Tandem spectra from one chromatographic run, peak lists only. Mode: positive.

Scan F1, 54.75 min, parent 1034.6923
# mz  Height
236.2366  7
252.2679  11
264.2679  100
282.2784  13
530.5282  6
532.5438  7
548.5388  13

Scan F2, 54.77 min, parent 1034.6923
# mz  Height
264.2877  49
530.6526  66
532.6603  11
548.6221  100
710.7360  21
872.7802  49

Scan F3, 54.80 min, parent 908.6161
# mz  Height
431.1824  24
506.4594  24
542.6548  24
551.5867  21
581.7747  21
583.7176  31
585.0784  25
594.5994  29
603.7238  43
630.0107  57
631.7819  28
648.7942  34
699.9735  28
722.2017  46
754.9885  25
796.8856  36
823.6305  45
848.5664  56
850.7349  100
881.8820  34
890.0726  21
899.8319  27

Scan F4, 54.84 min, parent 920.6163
# mz  Height
460.3754  5
492.1848  7
521.6653  5
611.7718  5
627.7987  10
643.8217  6
661.0456  5
680.5657  6
808.6112  7
809.5806  6
839.2344  7
843.8340  9
844.9587  9
860.7791  13
861.6832  5
862.7650  9
863.5896  10
864.6620  100
884.8624  8
893.1743  5
902.8613  20
903.8182  26

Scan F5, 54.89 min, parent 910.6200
# mz  Height
283.1019  8
287.0206  5
605.7401  4
629.7644  11
651.7485  40
669.7140  7
716.6599  100
725.9919  4
797.6658  5
850.6252  10
852.7953  25
892.6876  16
893.6874  13

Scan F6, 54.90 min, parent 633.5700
# mz  Height
149.1727  10
176.1835  10
177.1650  12
191.1930  14
192.2148  10
249.2127  13
250.2845  14
267.2816  19
268.2880  25
269.2727  11
273.2515  15
274.3016  19
291.3118  44
292.2726  63
293.2451  30
347.3255  51
348.3139  100
349.3351  54
558.6761  16
559.6856  45
577.7106  20
615.7133  16

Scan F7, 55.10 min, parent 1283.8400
# mz  Height
507.5662  52
594.8647  36
667.6588  23
715.9662  40
725.4700  33
780.6190  39
804.7946  17
820.8911  63
830.8639  29
894.1935  33
928.1705  28
974.7640  19
983.8781  32
992.0216  51
992.7690  49
995.9646  24
1050.9374  22
1113.1219  45
1121.6439  51
1248.3240  67
1265.3014  100
1266.0481  62

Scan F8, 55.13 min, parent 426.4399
# mz  Height
111.0971  6
128.0999  8
177.1332  4
227.2415  4
259.3277  41
267.2704  4
295.3550  7
299.2202  5
300.3409  10
301.3531  8
308.3203  5
327.3163  9
352.2913  4
367.4308  5
369.3671  5
371.2922  4
394.6667  7
396.7914  18
398.8936  8
408.3456  71
409.4643  100

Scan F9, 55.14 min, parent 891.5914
# mz  Height
583.4763  10
605.5845  5
607.4119  13
631.6534  100
706.8317  8
709.3774  5
746.5172  4
758.7474  6
759.8756  8
760.6704  18
774.7312  14
806.6699  54
832.8734  5
833.8806  10
859.7812  5
873.0350  6
873.7811  27
874.9131  10
875.8522  4

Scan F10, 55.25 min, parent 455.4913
# mz  Height
201.1313  6
203.1525  7
218.1949  13
343.4099  5
381.4250  7
385.4404  8
395.4320  100
396.4231  8
397.3291  12
399.3118  10
413.2995  8
419.4255  7
437.3852  57
438.5106  51

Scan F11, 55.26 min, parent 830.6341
# mz  Height
184.0820  11
645.0404  10
645.8199  42
647.6637  14
743.5922  17
771.6718  100
772.8375  11
812.8948  9

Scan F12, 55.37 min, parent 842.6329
# mz  Height
655.6973  13
656.7134  14
657.6461  100
658.4187  5
784.8041  16
824.8608  5

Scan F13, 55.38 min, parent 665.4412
# mz  Height
184.1311  11
255.2652  5
368.3531  5
371.1812  19
389.2229  6
409.2691  6
524.5810  18
535.5792  5
553.6160  6
605.6056  6
606.7011  6
607.6343  16
608.4013  10
609.4994  41
629.6692  11
630.6956  81
633.6844  6
635.2131  5
646.8718  60
647.6828  100
648.6180  63
649.4749  9

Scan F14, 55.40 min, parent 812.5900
# mz  Height
184.0426  92
185.0104  26
186.0417  10
207.9459  56
605.6528  57
627.6118  100
714.6605  29
725.5702  58
753.4995  5

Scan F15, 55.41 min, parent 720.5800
# mz  Height
184.0806  100
185.0824  20
677.5905  28

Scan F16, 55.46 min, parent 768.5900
# mz  Height
184.0332  36
625.6168  8
626.6748  17
627.6387  100
709.5574  9

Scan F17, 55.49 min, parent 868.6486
# mz  Height
184.1370  7
307.2504  6
308.2252  5
584.3862  11
605.7136  7
631.6999  6
681.7263  5
683.5830  100
684.2667  4
727.7959  5
737.9456  5
781.5109  5
786.6344  8
808.7687  21
809.7451  17
810.7866  63
811.7378  5
833.8374  7
838.2332  7
850.1620  4
850.8287  20
851.8916  9

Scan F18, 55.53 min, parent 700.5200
# mz  Height
335.3117  15
336.2930  24
337.2780  16
364.3327  80
365.2969  100
366.2946  50
390.3055  5
391.3115  7
681.6666  11
682.6146  32

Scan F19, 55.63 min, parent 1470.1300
# mz  Height
734.7843  90
735.7104  100
736.6567  23
748.7219  14
749.7191  16
917.7922  5
918.7957  7
1410.2877  4

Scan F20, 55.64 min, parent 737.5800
# mz  Height
124.9996  7
184.0730  100
185.0767  34
186.0774  27

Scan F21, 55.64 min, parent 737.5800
# mz  Height
184.0450  100
185.0210  37
186.0329  23

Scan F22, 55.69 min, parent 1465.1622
# mz  Height
731.7175  65
734.6676  89
748.7332  9
917.1317  8
917.7968  100

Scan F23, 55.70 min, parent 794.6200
# mz  Height
146.9814  35
184.0729  100
185.0765  8
589.5172  15
611.4992  32
735.4901  8

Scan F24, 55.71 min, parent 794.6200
# mz  Height
184.0936  10
607.6681  5
609.7026  9
611.6335  22
653.7000  13
735.6167  100

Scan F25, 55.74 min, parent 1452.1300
# mz  Height
717.8680  8
718.6971  100
732.7116  11
734.6964  65
735.6593  6
748.7043  15
917.7368  10
1393.2642  6

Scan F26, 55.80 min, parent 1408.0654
# mz  Height
533.9268  8
674.6006  17
705.6483  7
734.8212  100
756.4815  5
774.8010  9
781.7610  5
795.9807  9
971.9204  13
1044.5793  4
1306.1312  9
1330.1423  10
1331.0314  16
1350.2363  9
1390.3008  17

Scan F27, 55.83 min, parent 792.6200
# mz  Height
184.0769  8
605.6263  13
606.6661  17
607.6898  100
651.6375  18
734.6687  9

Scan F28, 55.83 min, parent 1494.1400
# mz  Height
734.7031  93
735.6752  8
748.7389  14
759.8401  6
760.7198  100
761.7004  6
774.7517  14
917.7101  6
943.7627  6
1435.3174  5

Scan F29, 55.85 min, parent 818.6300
# mz  Height
631.6335  13
632.6764  18
633.6882  100
760.7394  10

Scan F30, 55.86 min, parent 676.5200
# mz  Height
95.0853  4
121.1010  4
184.0732  7
266.2831  6
267.2872  6
311.2572  66
312.2606  100
313.2635  65
364.2594  10
365.2636  15
366.2660  7

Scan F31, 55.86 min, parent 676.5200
# mz  Height
311.2807  14
312.2798  22
313.2912  13
364.3188  66
365.3003  100
366.2851  59
535.6091  17
657.6520  4
658.6384  28

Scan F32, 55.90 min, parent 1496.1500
# mz  Height
734.7585  84
735.7352  88
736.7134  20
748.7518  11
749.7579  13
750.7480  4
760.7546  82
761.7442  100
762.7147  24
774.7813  12
775.7720  14
917.8103  5
918.8386  6
943.7982  5
944.8339  6
1436.3665  8
1437.4525  5

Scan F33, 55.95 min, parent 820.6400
# mz  Height
146.9813  44
184.0727  100
185.0772  12
216.1041  6
370.2627  7
370.4067  5
377.8893  7
385.0571  5
402.0915  6
408.8359  6
615.5231  9
618.5100  6
637.5137  34
729.9689  7
741.7605  6
795.3260  7

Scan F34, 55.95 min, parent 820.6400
# mz  Height
609.7971  4
634.7506  4
635.6729  13
637.5967  19
679.7731  6
735.8025  8
761.5895  100
762.6693  18
782.9982  7

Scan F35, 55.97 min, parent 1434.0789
# mz  Height
593.6935  9
602.7036  6
692.6703  6
716.6064  24
718.8129  17
730.7271  7
759.9639  4
760.7908  100
762.7967  6
899.7700  8
1332.4670  9
1384.2242  5
1400.7388  4

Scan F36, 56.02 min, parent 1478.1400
# mz  Height
716.6718  10
717.7333  12
718.6774  100
732.7649  12
734.7400  4
744.7109  7
760.6894  86
761.6897  14
774.6835  16
943.8585  10
1419.3192  6

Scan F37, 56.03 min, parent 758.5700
# mz  Height
184.0572  100
698.6052  22
699.5884  12

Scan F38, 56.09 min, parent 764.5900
# mz  Height
184.0729  100
185.0766  42
186.0773  43
187.0807  10

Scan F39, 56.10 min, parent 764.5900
# mz  Height
184.0529  100
185.0679  56
186.1105  50
187.0817  11
623.5873  7
705.5607  5
721.6810  10

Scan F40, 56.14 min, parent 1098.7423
# mz  Height
594.6893  14
612.6729  100
774.6189  21
936.7083  38
1080.9564  4

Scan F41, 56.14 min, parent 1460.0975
# mz  Height
104.1068  23
120.8860  5
184.0734  19
290.0565  6
308.0651  100
309.0734  4
313.8654  5
320.2648  5
338.0341  4
397.4627  5
401.7371  4
437.8593  4
492.4235  4
496.3446  4
598.4037  4
627.9163  4
685.7169  5
842.2974  5
1020.6281  5
1251.6212  5
1366.5990  6

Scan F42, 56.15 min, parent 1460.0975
# mz  Height
308.1477  11
718.7297  8
760.9828  16
761.7990  12
762.8170  14
884.7070  92
885.6952  100

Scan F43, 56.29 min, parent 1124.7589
# mz  Height
370.4479  17
429.5226  16
514.2708  7
528.5067  28
620.9927  6
636.6794  21
638.6871  100
667.8107  17
782.7883  31
799.2577  10
800.8528  84
810.6879  30
811.9296  13
855.8708  30
962.8851  72
1047.0131  23
1106.9580  42
1108.0198  70

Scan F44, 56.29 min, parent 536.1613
# mz  Height
149.0448  66
167.0554  28
221.0845  12
223.0636  9
225.0429  11
239.0950  8
281.0510  56
282.0514  7
299.0615  100
300.0623  14
326.9655  5
341.0175  6
344.9763  40
345.9766  6
359.0282  15
415.0364  14

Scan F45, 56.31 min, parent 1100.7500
# mz  Height
498.4621  10
594.7473  6
595.7432  12
596.6531  12
612.6877  52
613.6667  71
614.6653  100
615.2668  7
774.8708  12
775.7936  10
776.7668  20
786.7094  9
787.8591  8
937.2825  11
938.1433  16
938.9418  57
1082.8383  11

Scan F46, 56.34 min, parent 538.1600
# mz  Height
149.0445  81
150.0432  10
151.0413  19
167.0551  33
169.0516  9
221.0838  12
223.0658  11
281.0504  48
282.0508  20
283.0475  50
299.0609  85
300.0617  40
301.0581  100
343.0146  8
344.9750  14
345.9758  10
346.9730  33
359.0275  10
361.0247  22
415.0345  10
416.0356  11
417.0337  64

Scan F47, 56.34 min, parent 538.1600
# mz  Height
281.0661  10
282.0694  6
283.0588  12
504.1555  6
505.1740  41
520.3311  19
521.1979  100
521.9186  5

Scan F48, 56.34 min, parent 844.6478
# mz  Height
657.7690  15
658.8676  21
659.7339  100
660.3989  5
784.7410  9
786.7551  79
826.7990  18

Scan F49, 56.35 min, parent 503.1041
# mz  Height
149.0445  100
167.0550  41
221.0838  21
239.0944  13
281.0504  50
299.0608  91
326.9643  5
341.0165  11
344.9755  53
359.0275  25
415.0353  46

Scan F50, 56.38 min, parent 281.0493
# mz  Height
109.1066  10
123.1658  13
139.9718  13
141.1809  15
147.1389  9
149.0292  19
182.1551  92
195.1910  58
205.1562  25
207.2080  100
221.2136  15
237.1355  18
239.2754  8
265.1687  28
267.0356  25

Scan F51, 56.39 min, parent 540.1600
# mz  Height
149.0444  63
150.0432  13
151.0412  42
167.0549  23
169.0517  15
281.0506  15
282.0508  13
283.0472  58
284.0486  15
285.0446  22
299.0606  26
300.0613  27
301.0579  100
302.0587  30
303.0551  40
346.9723  24
347.9728  17
348.9708  22
361.0253  11
417.0322  16
418.0334  11
419.0314  38

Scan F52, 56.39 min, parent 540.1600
# mz  Height
283.1158  11
284.1252  5
285.0867  5
506.3669  5
507.2338  41
522.4330  13
523.2205  100
523.8532  4

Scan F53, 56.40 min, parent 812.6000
# mz  Height
184.0616  100
185.0006  25
186.0594  10
207.9879  8
605.6965  11
627.7061  8
725.6592  14
753.6313  5

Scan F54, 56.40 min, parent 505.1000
# mz  Height
149.0446  100
150.0431  11
151.0414  26
167.0550  37
169.0518  9
221.0842  10
223.0801  6
239.0947  8
281.0505  25
282.0512  11
283.0477  31
299.0612  41
300.0620  19
301.0583  54
343.0144  9
344.9758  19
345.9760  11
346.9733  49
359.0279  7
361.0253  20
417.0335  36
445.2726  8

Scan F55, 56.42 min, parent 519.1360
# mz  Height
149.0444  61
167.0550  22
221.0835  12
223.0625  5
225.0430  5
239.0944  6
281.0503  48
299.0607  100
341.0180  5
344.9753  36
359.0281  12
415.0370  19

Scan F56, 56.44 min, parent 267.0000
# mz  Height
127.0737  19
152.1301  23
162.9526  9
166.9396  6
168.8243  5
194.1542  12
196.1698  6
210.2134  43
210.8255  9
239.1797  13
241.0937  22
249.2575  100

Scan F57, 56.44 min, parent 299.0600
# mz  Height
91.9785  75
100.0581  89
106.9068  100
120.9445  73
146.0621  65
176.0086  79
177.0430  88
248.9789  99
265.0160  97
272.9540  97

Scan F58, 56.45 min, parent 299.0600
# mz  Height
128.9324  57
199.0838  100
203.2137  27
226.2449  34
239.2076  21
283.2173  15

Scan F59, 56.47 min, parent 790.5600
# mz  Height
184.0918  23
185.0911  11
186.1251  9
605.6788  100

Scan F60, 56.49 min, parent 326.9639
# mz  Height
296.9153  1
311.9404  4
312.9461  1
326.9636  100

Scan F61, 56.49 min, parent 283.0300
# mz  Height
92.0612  6
108.9437  6
161.8424  7
177.1069  7
217.9553  7
234.1418  7
235.7405  6
265.0227  7
266.0197  100
267.0158  82
267.9990  24
268.9954  29
277.1185  7

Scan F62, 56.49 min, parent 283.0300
# mz  Height
89.0572  20
125.1391  5
142.0623  8
146.9768  10
153.0468  14
177.1860  7
183.1979  15
185.0627  18
194.0474  8
209.1549  7
211.2037  18
223.1733  33
225.0638  12
241.1055  10
247.1513  28
253.2820  14
255.1817  13
265.2507  100
266.1952  36
267.0769  66
268.0600  14

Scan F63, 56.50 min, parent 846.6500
# mz  Height
184.0687  42
185.1383  8
432.5279  8
536.4385  9
562.2043  10
564.5241  10
590.3273  11
601.6548  14
605.6908  11
661.6180  60
662.5995  10
663.5574  10
748.6429  7
760.6918  11
761.7479  45
775.8557  13
786.8896  18
787.7140  41
788.8374  100
808.7637  16
809.7986  11
828.8701  34

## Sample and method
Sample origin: Homo sapiens
Mass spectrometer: LTQ Orbitrap Velos
Preparation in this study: MPLEx chloroform/methanol extraction; lipid (organic) phase analysed by LC-MS/MS on LTQ Orbitrap Velos, positive mode, HSS T3 column.
Run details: extract: MPLEx chloroform/methanol, organic phase; treatment: mock infection; material: primary human airway epithelial cells; time: 48 h; method: lipidomics, positive mode, LTQ Orbitrap Velos, HSS T3 column
Study: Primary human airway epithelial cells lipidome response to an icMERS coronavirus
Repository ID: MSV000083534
